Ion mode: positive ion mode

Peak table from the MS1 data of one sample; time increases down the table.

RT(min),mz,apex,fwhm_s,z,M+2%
15.90,521.489,1.8e1,5,-,-
15.90,587.537,1.5e1,9,-,-
15.90,643.601,1.4e1,9,-,-
15.91,634.635,4.2e1,9,-,-
15.91,567.578,3.9e1,17,-,-
15.91,648.638,3.9e1,5,-,-
15.91,165.996,2.0e1,4,-,-
15.91,527.532,1.7e1,7,-,-
15.91,493.455,1.6e1,5,-,-
15.91,110.524,9.6e0,10,-,-
15.91,600.556,3.0e1,3,-,-
15.91,664.648,3.0e1,4,-,-
15.91,539.536,2.6e1,11,-,-
15.91,611.635,2.0e1,3,-,-
15.91,705.694,1.3e1,5,-,-
15.91,178.995,9.1e0,7,-,-
15.92,623.624,3.4e1,4,-,-
15.92,546.502,2.9e1,5,-,-
15.92,613.548,1.1e1,5,-,-
15.93,635.616,2.9e1,6,-,-
15.93,609.619,2.8e1,8,-,-
15.93,628.585,2.4e1,9,-,-
15.93,639.675,1.8e1,4,-,-
15.93,101.508,1.6e1,3,-,-
15.93,492.461,1.2e1,5,-,-
15.94,569.580,3.0e1,2,-,-
15.94,551.545,2.7e1,7,-,-
15.94,565.557,2.5e1,5,-,-
15.95,638.648,3.7e1,3,-,-
15.95,534.499,3.2e1,9,-,-
15.95,674.654,2.6e1,6,-,-
15.95,584.616,2.5e1,4,-,-
15.95,163.993,1.4e1,3,-,-
15.96,548.524,4.3e1,6,-,-
15.96,649.637,2.6e1,4,-,-
15.96,532.495,2.4e1,10,-,-
15.96,715.202,2.0e1,5,-,-
15.96,671.623,1.7e1,6,-,-
15.96,587.519,1.3e1,5,-,-
15.97,146.983,3.7e1,11,-,-
15.97,522.495,3.2e1,6,-,-
15.97,453.787,1.4e1,5,-,-
15.97,101.014,1.3e1,7,-,-
15.97,505.451,9.1e0,4,-,-
15.97,588.552,4.1e1,19,-,-
15.97,615.537,1.9e1,7,-,-
15.97,494.831,1.3e1,4,-,-
15.98,630.607,3.0e1,4,-,-
15.98,631.597,2.2e1,2,-,-
15.98,114.015,1.1e1,4,-,-
15.99,562.544,4.5e1,4,-,-
15.99,648.630,4.0e1,4,-,-
15.99,102.128,2.6e1,9,-,-
15.99,688.676,2.0e1,6,-,-
15.99,109.519,5.1e0,7,-,-
16.00,619.594,2.3e1,5,-,-
16.00,575.526,1.7e1,4,-,-
16.00,492.450,1.3e1,3,-,-
16.01,637.639,3.3e1,4,-,-
16.01,605.588,2.6e1,8,-,-
16.01,138.976,1.2e1,4,-,-
16.01,464.429,1.0e1,6,-,-
16.01,105.965,7.1e0,4,-,-
16.01,543.458,6.1e0,4,-,-
16.02,140.996,3.7e1,3,-,-
16.02,591.569,2.7e1,8,-,-
16.02,692.693,2.2e1,3,-,-
16.02,102.087,8.1e0,4,-,-
16.02,596.619,4.5e1,9,-,-
16.02,648.655,3.9e1,6,-,-
16.02,676.671,3.5e1,4,-,-
16.02,658.624,3.0e1,7,-,-
16.02,588.540,2.9e1,3,-,-
16.02,614.547,2.8e1,7,-,-
16.02,284.919,2.5e1,6,-,-
16.02,663.667,2.3e1,8,-,-
16.02,558.499,1.9e1,8,-,-
16.02,511.520,1.7e1,3,-,-
16.02,497.499,1.2e1,3,-,-
16.02,728.697,7.1e0,4,-,-
16.03,665.660,2.6e1,8,-,-
16.03,656.625,2.4e1,8,-,-
16.03,645.624,2.3e1,6,-,-
16.03,535.495,2.1e1,5,-,-
16.03,617.582,1.9e1,6,-,-
16.04,610.612,3.8e1,6,-,-
16.04,602.574,3.3e1,4,-,-
16.04,537.530,2.8e1,5,-,-
16.04,633.616,2.7e1,5,-,-
16.04,640.678,1.7e1,4,-,-
16.04,545.485,1.4e1,11,-,-
16.05,638.652,3.5e1,4,-,-
16.05,623.646,2.3e1,4,-,-
16.05,727.666,1.1e1,5,-,-
16.05,242.889,7.1e0,5,-,-
16.06,621.639,3.0e1,6,-,-
16.06,496.486,2.8e1,7,-,-
16.06,575.556,2.3e1,4,-,-
16.06,631.596,2.0e1,4,-,-
16.06,241.893,2.0e1,4,-,-
16.06,491.442,1.1e1,4,-,-
16.06,163.995,7.1e0,4,-,-
16.07,548.514,3.8e1,6,-,-
16.07,662.653,3.6e1,7,-,-
16.07,581.579,3.2e1,5,-,-
16.07,630.601,3.1e1,9,-,-
16.07,484.489,1.9e1,4,-,-
16.07,583.603,1.8e1,5,-,-
16.07,497.485,1.7e1,6,-,-
16.07,712.659,1.5e1,6,-,-
16.07,629.577,1.4e1,7,-,-
16.07,495.454,1.2e1,4,-,-
16.07,115.970,1.1e1,5,-,-
16.07,100.963,1.0e1,3,-,-
16.07,758.736,7.1e0,7,-,-
16.07,179.999,7.1e0,5,-,-
16.08,579.568,3.7e1,9,-,-
16.08,560.520,2.9e1,8,-,-
16.08,555.579,2.7e1,3,-,-
16.08,665.667,1.8e1,4,-,-
16.08,700.651,2.0e1,3,-,-
16.08,706.717,2.0e1,6,-,-
16.09,182.196,2.0e1,5,-,-
16.09,486.504,1.7e1,6,-,-
16.09,584.516,1.3e1,6,-,-
16.10,652.663,3.4e1,6,-,-
16.10,577.544,3.0e1,9,-,-
16.10,927.241,2.3e1,4,-,-
16.10,635.639,2.2e1,7,-,-
16.10,698.659,1.6e1,4,-,-
16.10,456.459,1.4e1,3,-,-
16.10,102.075,1.2e1,2,-,-
16.10,185.995,7.1e0,5,-,-
16.11,146.987,4.3e1,6,-,-
16.11,607.606,4.2e1,7,-,-
16.11,588.540,3.5e1,3,-,-
16.11,243.886,3.2e1,6,-,-
16.11,642.607,2.5e1,3,-,-
16.11,670.623,2.4e1,3,-,-
16.11,245.881,1.7e1,8,-,-
16.11,458.476,1.0e1,3,-,-
16.11,115.963,9.3e0,4,-,-
16.12,638.662,3.7e1,6,-,-
16.12,574.547,3.6e1,5,-,-
16.12,553.554,3.3e1,7,-,-
16.12,215.131,1.4e1,4,-,-
16.13,586.540,2.2e1,4,-,-
16.13,539.526,1.9e1,3,-,-
16.13,136.025,1.0e1,6,-,-
16.13,716.179,8.1e0,4,-,-
16.13,624.646,4.4e1,12,-,-
16.13,540.545,4.2e1,9,-,-
16.13,678.679,3.3e1,4,-,-
16.13,579.572,3.2e1,5,-,-
16.13,572.520,1.7e1,3,-,-
16.13,101.510,1.1e1,13,-,-
16.13,718.707,1.1e1,4,-,-
16.14,596.615,4.2e1,9,-,-
16.14,616.583,4.1e1,12,-,-
16.14,591.552,3.3e1,3,-,-
16.14,510.500,3.3e1,10,-,-
16.14,588.546,3.0e1,4,-,-
16.14,473.368,5.1e0,4,-,-
16.15,610.630,4.4e1,12,-,-
16.15,650.651,4.2e1,5,-,-
16.15,508.493,2.6e1,5,-,-
16.15,273.174,2.6e1,13,-,-
16.15,647.614,2.5e1,8,-,-
16.15,484.498,2.0e1,6,-,-
16.15,453.784,1.7e1,5,-,-
16.15,679.703,1.6e1,5,-,-
16.15,657.611,1.4e1,6,-,-
16.15,521.504,1.2e1,3,-,-
16.15,599.514,9.7e0,4,-,-
16.16,644.612,3.0e1,4,-,-
16.16,649.646,2.5e1,10,-,-
16.16,413.283,2.1e1,5,-,-
16.16,509.471,1.9e1,5,-,-
16.16,544.490,1.8e1,5,-,-
16.16,671.651,1.3e1,5,-,-
16.17,522.498,3.1e1,4,-,-
16.17,619.609,2.8e1,4,-,-
16.17,537.528,2.1e1,6,-,-
16.17,637.647,2.1e1,4,-,-
16.17,339.356,1.9e1,5,-,-
16.17,113.969,1.8e1,10,-,-
16.17,542.466,8.7e0,3,-,-
16.18,553.547,2.8e1,4,-,-
16.18,391.289,1.5e1,8,-,-
16.18,142.987,1.3e1,6,-,-
16.18,181.987,6.1e0,4,-,-
16.19,534.505,2.9e1,4,-,-
16.19,704.696,2.8e1,4,-,-
16.19,609.634,2.6e1,7,-,-
16.19,563.534,2.5e1,9,-,-
16.19,532.478,2.0e1,7,-,-
16.19,542.572,2.0e1,3,-,-
16.19,684.664,1.9e1,7,-,-
16.19,142.100,1.2e1,4,-,-
16.19,768.741,8.1e0,4,-,-
